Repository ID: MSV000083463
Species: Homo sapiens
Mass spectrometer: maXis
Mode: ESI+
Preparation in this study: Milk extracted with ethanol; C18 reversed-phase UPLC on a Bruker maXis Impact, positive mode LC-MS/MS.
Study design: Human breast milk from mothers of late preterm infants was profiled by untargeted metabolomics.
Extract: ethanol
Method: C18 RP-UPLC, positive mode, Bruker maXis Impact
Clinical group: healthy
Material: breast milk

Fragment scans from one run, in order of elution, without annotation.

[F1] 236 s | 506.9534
129.1033	999
136.0770	786
120.0814	649
86.0975	556
185.1665	483
166.0880	446
199.0737	372
189.0883	355
332.1131	324
314.1013	319
201.1248	281
217.0830	281
144.0670	271
292.1702	258
72.0819	247
229.1212	245
84.0815	239
279.1733	211
257.1992	180
197.1667	140
152.1442	137
277.1576	131

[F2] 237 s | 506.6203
129.1034	999
136.0768	873
86.0975	756
120.0818	561
185.1670	497
166.0873	375
189.0892	317
199.0740	310
314.1025	301
84.0817	298
217.0847	277
229.1209	269
72.0820	247
332.1121	243
144.0670	243
201.1249	237
292.1685	228
197.1674	164
257.2018	160
251.1057	149
152.1447	136
279.1728	136

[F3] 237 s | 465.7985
251.1530	999
130.0506	801
223.1584	679
147.0768	599
461.2914	579
211.1451	561
110.0720	501
183.1513	490
178.1346	246
86.0985	245
308.2029	233
224.1619	184
120.0820	154
70.0662	136
324.2331	127
252.1521	126
260.1610	104
129.1021	97
138.0668	95
462.2985	95
433.3015	93
201.1213	91

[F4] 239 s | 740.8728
263.1416	999
233.0980	305
217.1351	302
226.1572	215
264.1440	206
185.0952	159
714.3920	156
633.3450	130
261.0950	120
245.1330	116
166.0882	109
611.3249	96
610.8236	94
70.0667	93
209.0935	82
389.2265	80
167.0849	77
326.1755	73
129.1028	64
585.3470	53
374.1749	52
479.7599	50

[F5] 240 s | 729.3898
729.3885	999
129.1033	863
342.1897	347
86.0975	285
229.1032	258
245.1887	250
607.2938	207
607.7984	184
544.3245	174
526.3128	148
413.2279	131
663.8431	129
491.9200	124
199.1115	112
215.1435	108
664.3350	105
132.1026	101
201.1121	98
199.1840	96
343.1924	96
727.3976	93
726.3933	89

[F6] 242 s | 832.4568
229.1211	999
358.1660	958
245.1892	849
832.4570	766
710.3643	706
201.1257	571
710.8669	501
86.0976	472
471.2523	390
696.3669	360
766.9074	349
767.4105	317
696.8693	303
129.1037	286
797.4538	272
623.2767	271
711.3673	266
595.2812	241
821.3822	200
599.3502	199
767.9107	171
240.1366	167

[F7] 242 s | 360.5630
110.0724	999
173.1302	859
201.1263	742
223.1579	613
86.0981	514
251.1538	486
156.1034	390
288.2042	348
178.1354	221
271.1819	199
175.1209	180
141.1054	176
234.1279	157
166.0633	155
253.1682	124
183.1162	112
213.1394	103
270.1889	96
224.1620	86
88.0412	83
202.1278	82
326.2251	78

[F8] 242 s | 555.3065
201.1241	999
229.1223	921
86.0979	734
129.1029	580
132.1036	561
358.1670	454
120.0821	379
240.1364	354
227.1029	234
72.0821	230
183.1137	229
166.0889	211
259.0956	208
466.2368	202
102.0557	197
199.1116	188
369.1836	166
198.1886	146
359.1721	131
245.1888	126
327.2098	110
242.1900	108

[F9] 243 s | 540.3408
201.1257	999
538.3542	263
110.0731	232
86.0974	167
288.2054	153
129.1044	134
120.0824	127
251.1518	125
173.1334	124
156.1040	119
298.1427	119
229.1192	118
202.1274	113
316.1513	113
157.1352	98
223.1574	97
470.2873	90
540.3419	77
451.2701	74
357.2075	72
166.0902	69
141.1033	65

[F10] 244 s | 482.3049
201.1254	999
120.0822	589
166.0876	265
173.1303	228
129.1037	214
229.1209	201
141.1043	194
156.1039	190
169.0992	145
86.0980	135
298.1431	123
202.1308	108
316.1555	100
242.1864	86
143.1176	73
230.1516	52
268.1671	52
471.3373	47
184.0974	46
155.1184	46
411.2262	44
265.1548	41

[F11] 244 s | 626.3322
623.0410	999
624.0426	290
120.0821	164
217.0999	140
495.7721	137
496.2741	91
541.0165	86
262.1228	86
622.0383	77
564.3220	73
328.1549	60
245.0968	52
171.1160	51
234.1263	51
175.0887	44
479.0048	39
70.0668	38
540.0152	35
427.2244	33
559.0320	31
181.0990	31
199.1120	30

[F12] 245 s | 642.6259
129.1033	999
201.1255	598
229.1215	343
169.0992	295
259.0953	278
242.1887	211
399.1586	210
86.0975	184
265.1569	180
358.1662	177
433.2513	170
166.0878	169
72.0823	162
268.1714	160
199.1103	156
102.0558	154
120.0821	148
231.1001	143
141.1033	131
215.1420	130
70.0663	122
171.1148	118

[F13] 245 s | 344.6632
130.0667	999
110.0721	954
184.0786	729
269.1642	601
107.0502	582
85.0409	380
156.0825	316
136.0766	237
183.0930	227
136.0525	170
249.1380	157
223.1586	154
162.0685	153
185.0826	149
303.1266	148
164.0461	139
194.0626	136
293.1430	130
191.0936	111
131.0699	107
179.0942	102
108.0548	93

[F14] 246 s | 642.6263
129.1037	999
201.1253	481
229.1198	319
259.0959	217
120.0823	209
169.0980	205
399.1567	179
199.1108	171
268.1696	167
242.1912	162
102.0558	159
433.2513	158
84.0812	134
358.1659	131
166.0868	122
227.1088	121
141.1049	120
231.1016	120
86.0976	118
215.1434	118
72.0822	115
265.1569	114

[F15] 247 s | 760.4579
385.1776	999
498.2635	572
403.1887	530
516.2752	413
316.1558	396
201.1249	332
286.1807	291
314.2122	230
629.3626	229
245.1898	227
86.0982	222
386.1796	204
514.2969	196
203.0683	184
470.2679	167
488.2781	140
499.2679	136
173.0948	134
296.1993	125
517.2739	112
385.2489	111
227.1784	103

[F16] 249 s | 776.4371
245.1160	999
583.3306	306
725.4366	231
296.2018	229
197.1320	178
230.1175	173
331.1651	134
726.4351	124
246.1218	123
584.3332	118
395.2716	115
397.2599	107
342.1879	106
707.4215	104
455.2747	98
626.3638	91
496.3233	78
608.3514	76
427.2804	73
355.1681	69
585.3368	66
527.2925	62

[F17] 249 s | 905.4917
491.2571	999
735.3831	623
227.1049	400
326.1751	381
905.4946	368
492.2599	295
736.3832	287
268.1696	179
570.3021	171
245.1334	151
471.2334	151
217.1364	151
740.4086	136
737.3881	99
265.1599	87
387.2451	87
641.3349	74
741.4104	74
415.2375	73
571.3063	71
638.3345	66
327.1790	62

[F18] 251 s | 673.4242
298.1439	999
201.1258	869
316.1552	691
411.2303	645
229.1216	557
429.2406	453
245.1892	202
542.3257	176
299.1469	156
173.1302	136
412.2315	131
317.1589	128
86.0976	121
314.2118	115
199.1824	94
383.2352	87
202.1287	83
227.1786	80
430.2444	72
401.2457	70
230.1236	65
543.3295	57

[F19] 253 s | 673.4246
201.1258	999
298.1442	892
316.1557	675
229.1225	635
411.2302	445
429.2433	304
245.1890	237
299.1465	141
86.0969	134
542.3260	121
317.1591	108
412.2337	105
173.1303	102
383.2354	85
199.1856	84
230.1272	83
314.2129	81
202.1295	70
227.1768	70
430.2432	55
401.2449	49
342.2040	46

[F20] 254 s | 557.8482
201.1258	999
129.1037	301
242.1876	146
148.0637	145
202.1300	138
229.1185	130
86.0964	128
219.1003	124
298.1420	122
156.1045	101
316.1540	87
355.2743	86
555.3935	84
411.2271	78
270.1842	59
173.1295	53
130.0495	48
120.0818	48
227.1784	44
429.2402	44
299.1501	42
314.2209	41

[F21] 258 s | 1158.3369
227.1785	999
1158.3472	737
1143.6691	707
199.1841	631
862.4976	567
784.9590	549
785.4651	501
871.5238	371
1144.6724	361
952.5478	348
572.3391	336
711.4133	327
871.0140	320
340.2638	280
426.2432	278
454.3093	262
953.0547	259
866.4907	220
298.1794	216
582.3666	215
824.5048	198
785.9529	196

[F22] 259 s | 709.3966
201.1252	999
298.1447	987
411.2288	673
316.1555	672
229.1226	535
429.2388	454
86.0988	225
279.1753	214
383.2345	175
314.2076	156
173.1310	156
542.3287	156
412.2265	148
227.1763	141
299.1467	130
202.1279	125
401.2517	117
317.1617	110
199.1823	105
430.2473	103
524.3173	96
392.2651	95

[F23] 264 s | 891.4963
725.4331	999
475.2309	666
583.3362	575
227.1068	465
326.1758	381
230.1175	377
726.4390	370
707.4234	341
296.1989	307
626.3660	279
395.2716	270
455.2725	241
584.3374	213
331.1686	210
249.1316	203
708.4203	189
430.2361	179
197.1303	177
809.4394	168
476.2382	166
496.3159	163
199.1092	158

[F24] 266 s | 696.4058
245.1176	999
200.1431	587
583.3350	294
342.1869	233
455.2750	206
638.3645	179
584.3370	150
246.1214	130
427.2817	129
120.0832	126
228.1381	125
486.2764	110
639.3683	102
472.3042	98
537.3143	93
217.1373	90
195.1150	87
391.2388	87
355.1711	82
358.2168	82
155.1197	81
620.3527	81

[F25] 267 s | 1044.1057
245.1170	999
827.4465	424
583.3351	334
828.4515	198
584.3381	155
246.1212	130
455.2737	103
342.1893	103
1032.6278	93
373.1783	85
355.1679	78
865.4922	77
638.3636	66
829.4520	58
472.3007	57
1033.6348	53
555.3381	49
356.1561	43
486.2716	38
926.5244	36
682.4050	36
228.1374	33

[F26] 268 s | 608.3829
201.1256	999
166.0881	288
129.1038	254
120.0819	231
298.1447	213
411.2320	207
229.1214	194
316.1552	173
433.2526	156
169.0988	150
429.2439	118
242.1913	114
268.1722	112
555.3961	107
202.1283	105
265.1599	99
141.1035	96
86.0974	94
314.2127	82
173.1309	81
542.3274	79
299.1465	52

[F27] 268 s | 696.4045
245.1176	999
200.1423	368
583.3334	323
342.1858	175
638.3661	170
455.2734	162
228.1379	127
486.2780	109
427.2804	107
584.3409	105
120.0825	99
537.3099	88
409.2494	83
195.1163	73
472.3017	72
101.0735	70
246.1237	69
314.1945	69
197.1333	68
555.3538	67
217.1380	66
308.1979	66

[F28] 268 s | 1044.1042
245.1170	999
827.4459	434
583.3342	341
828.4481	206
246.1210	128
584.3404	112
455.2731	98
1032.6335	97
342.1878	86
638.3677	82
373.1778	77
865.4922	76
829.4528	61
355.1684	57
555.3434	50
308.2024	48
356.1513	45
472.3017	45
926.5133	43
1033.6301	43
866.4973	37
456.2797	34

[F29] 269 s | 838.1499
245.1167	999
583.3333	313
340.1660	205
453.2541	158
653.3755	155
246.1212	130
455.2755	130
342.1875	122
827.4408	94
584.3362	88
828.4508	83
654.3768	74
226.1203	68
638.3640	68
472.3002	56
555.3406	56
296.2010	51
454.2601	51
427.2766	49
201.1262	47
425.2610	47
537.3134	47

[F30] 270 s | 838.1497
245.1181	999
583.3327	319
453.2558	192
340.1702	188
653.3708	186
455.2743	174
584.3380	140
638.3619	135
342.1876	134
827.4518	120
828.4572	96
246.1140	94
355.1699	82
197.1318	77
654.3667	76
395.2729	68
427.2827	68
456.2806	67
120.0838	57
537.3106	56
486.2845	56
356.1437	55

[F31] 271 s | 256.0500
194.0123	999
165.9801	578
136.0232	133
167.9961	109
195.0163	107
196.0107	51
166.9820	45
160.0240	42
148.1143	29
161.0313	26
149.1238	24

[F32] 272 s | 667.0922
622.0389	999
201.1272	270
623.0389	124
86.0974	98
120.0843	91
229.1231	78
314.2179	69
298.1407	65
429.2415	47

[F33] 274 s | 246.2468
246.2464	999
228.2383	201
102.0928	74
106.0890	52

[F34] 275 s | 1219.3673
409.2512	999
1143.6732	563
784.9575	488
522.3411	437
381.2565	425
572.3394	374
862.4934	347
785.4596	330
1144.6746	309
893.4894	286
410.2560	260
1006.5758	241
426.2439	238
86.0979	215
636.3852	212
205.1207	207
866.4916	206
764.4433	200
863.4983	188
785.9577	186
572.8417	170
740.3849	168

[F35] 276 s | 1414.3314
310.2181	999
423.3033	661
183.1519	620
213.1623	517
211.1470	433
552.3260	388
1414.3274	347
185.1679	319
354.1834	318
453.2537	307
395.3077	266
862.4953	205
311.2204	197
226.1220	179
1361.5350	177
424.3055	171
1361.2947	170
784.9583	161
1143.6747	150
893.5381	145
974.6268	141
1361.7792	137

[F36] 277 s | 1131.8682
183.1514	999
310.2178	997
572.3389	845
211.1475	700
426.2431	597
213.1633	584
354.1850	555
572.8431	533
423.3041	525
552.3235	510
453.2556	502
185.1677	465
862.4967	443
197.1315	395
205.1224	338
785.4595	333
280.1707	327
169.1365	320
784.9579	319
226.1216	302
408.2317	280
298.1808	271

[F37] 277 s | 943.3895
213.1628	999
185.1675	899
354.1837	849
183.1516	715
453.2536	699
280.1708	661
572.3391	648
205.1208	601
552.3256	596
310.2171	579
211.1473	561
663.3970	474
169.1362	446
862.4972	441
572.8398	414
226.1219	407
564.3259	394
729.4197	393
423.3033	375
136.0779	373
110.0731	307
332.2003	306

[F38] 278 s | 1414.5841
310.2182	999
423.3041	634
213.1629	548
183.1525	511
211.1487	501
552.3211	357
453.2526	338
354.1828	300
395.3106	274
1414.5774	244
185.1687	231
226.1214	169
424.3065	157
1361.0297	151
311.2204	146
1361.5587	136
893.5372	133
784.9596	130
862.4998	128
762.4657	127
1361.2872	124
785.4567	121

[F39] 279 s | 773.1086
200.1438	999
583.3354	754
227.1051	619
228.1384	452
455.2731	421
249.1311	378
199.1095	324
342.1866	306
638.3600	306
475.2305	300
150.0601	295
584.3393	261
326.1764	244
245.1321	200
229.1579	162
472.3018	162
183.1178	157
308.2016	152
368.2087	142
120.0803	131
116.0728	128
555.3317	125

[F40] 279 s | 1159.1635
475.2309	999
1057.5601	552
583.3358	361
1058.5642	286
227.1062	281
326.1769	275
476.2338	221
1059.5613	134
865.4940	113
1032.6310	109
584.3366	107
603.2900	101
638.3663	87
455.2746	87
249.1293	74
342.1875	71
1033.6312	68
199.1106	63
908.5028	63
866.4958	60
809.4373	59
477.2323	54

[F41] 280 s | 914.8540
475.2307	999
653.3741	810
583.3351	753
227.1072	737
326.1764	539
453.2561	532
340.1678	360
638.3618	328
654.3775	298
249.1301	290
455.2722	280
342.1864	267
476.2336	259
584.3381	245
635.3577	224
199.1115	222
226.1224	201
197.1311	198
908.5079	197
809.4342	188
296.2021	186
636.3578	172

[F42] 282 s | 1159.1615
475.2310	999
1057.5593	567
583.3342	322
227.1060	300
1058.5654	291
326.1775	265
476.2361	218
1059.5626	136
1032.6321	135
584.3387	125
603.2899	118
455.2732	106
908.5061	99
865.4954	97
638.3624	96
472.3014	88
1033.6272	71
327.1776	70
477.2321	69
537.3112	64
199.1136	59
355.1678	59

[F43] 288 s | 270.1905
176.1454	999
161.1225	164
162.1290	142
177.1507	119
146.0991	96
148.1166	35

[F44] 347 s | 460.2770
119.0864	999
135.0816	588
107.0867	158
120.0910	118
129.0565	86
415.2187	55
136.0866	39
281.1445	36
147.0663	35
111.0445	33
108.0898	28
119.0486	22

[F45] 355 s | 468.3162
184.0759	999
468.3179	216
104.1079	174
125.0008	93
450.3058	70
285.2487	65
185.0816	59
86.0985	45
184.0347	36
258.1136	35

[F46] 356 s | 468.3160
184.0762	999
104.1084	164
468.3193	124
125.0003	87
185.0811	81
86.0969	54

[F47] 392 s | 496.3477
184.0753	999
104.1081	225
496.3483	185
125.0011	82
185.0780	73
313.2759	69
86.0984	46
478.3375	44
258.1135	23

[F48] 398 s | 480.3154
339.2939	999
340.2978	225
308.2983	212
309.3006	62
155.0127	45
341.2956	38
98.9840	37
265.2570	37
97.1010	26
111.1178	23
135.1176	22
421.2120	22
173.0202	22
265.2271	20

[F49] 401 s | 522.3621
184.0751	999
522.3629	298
104.1082	238
185.0789	87
504.3538	66
125.0002	43
86.0972	38
339.2936	37
258.1116	22

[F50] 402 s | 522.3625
184.0751	999
522.3603	168
104.1077	161
185.0777	69
125.0012	55
258.1149	43
86.0975	39
339.2912	28
504.3473	25

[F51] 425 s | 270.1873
214.1609	999
172.1131	348
215.1644	217
186.1298	194
212.1443	149
144.0817	146
184.1131	82
270.1874	79
156.0819	54
185.1203	45
170.0976	44

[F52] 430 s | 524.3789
184.0744	999
524.3778	271
104.1074	265
185.0778	82
341.3062	62
125.0020	41
506.3668	34

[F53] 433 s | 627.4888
325.2385	999
326.2422	177
322.2302	100
322.7312	40
217.1298	21

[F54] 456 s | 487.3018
375.1768	999
319.1137	545
376.1802	290
263.0492	208
431.2397	156
320.1173	122
264.0497	51
432.2384	42
375.1043	32
487.2963	24

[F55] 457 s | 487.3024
375.1758	999
319.1129	688
263.0490	353
376.1789	275
431.2418	154
320.1142	132
264.0525	64
377.1709	43
432.2417	29

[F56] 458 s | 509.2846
509.2836	999
453.2203	125
337.2069	31
454.2210	29

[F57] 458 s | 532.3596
375.1750	999
431.2389	390
487.3027	239
319.1119	209
376.1815	165
432.2456	155
532.3604	126
488.3051	97
320.1224	42

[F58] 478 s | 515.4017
350.2618	999
350.7637	497
231.1439	422
331.2190	309
387.2448	233
313.2098	213
223.0476	176
112.0290	164
295.1935	137
149.0125	111
131.0029	100
351.2610	95
240.1485	63
388.2498	59
121.0331	56
313.2729	51
332.2174	45
405.2581	35
351.2315	33
370.7734	32
71.0885	28
314.2135	28

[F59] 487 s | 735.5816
379.2851	999
184.0742	445
380.2891	233
381.2930	39

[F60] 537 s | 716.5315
575.5079	999
576.5123	351
184.0758	161
577.5165	89
575.4498	66
313.2718	44
123.1208	43
337.2699	43
339.2845	38
137.1348	35

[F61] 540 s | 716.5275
575.5070	999
576.5091	370
184.0730	142
577.5131	75
263.2378	58
306.2842	53
239.2373	45
282.2767	33
137.1326	27
109.0934	24
575.3934	23
149.1344	22
337.2845	21

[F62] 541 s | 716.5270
575.5078	999
576.5103	420
184.0757	134
577.5123	68
263.2359	68
337.2718	44
306.2858	42
239.2345	39
95.0851	29
137.1338	29
99.0813	26
313.2772	25

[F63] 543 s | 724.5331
184.0746	999
361.2766	558
364.2660	187
666.4935	170
279.2695	168
542.4928	146
362.2817	129
129.0557	75
266.2874	70
667.4918	68
203.1767	60
583.5042	59
146.9852	56
543.4976	54
109.1033	51
133.1005	50
330.2797	50
121.1000	44
123.0805	37
185.0776	36
269.2335	36
135.1159	35
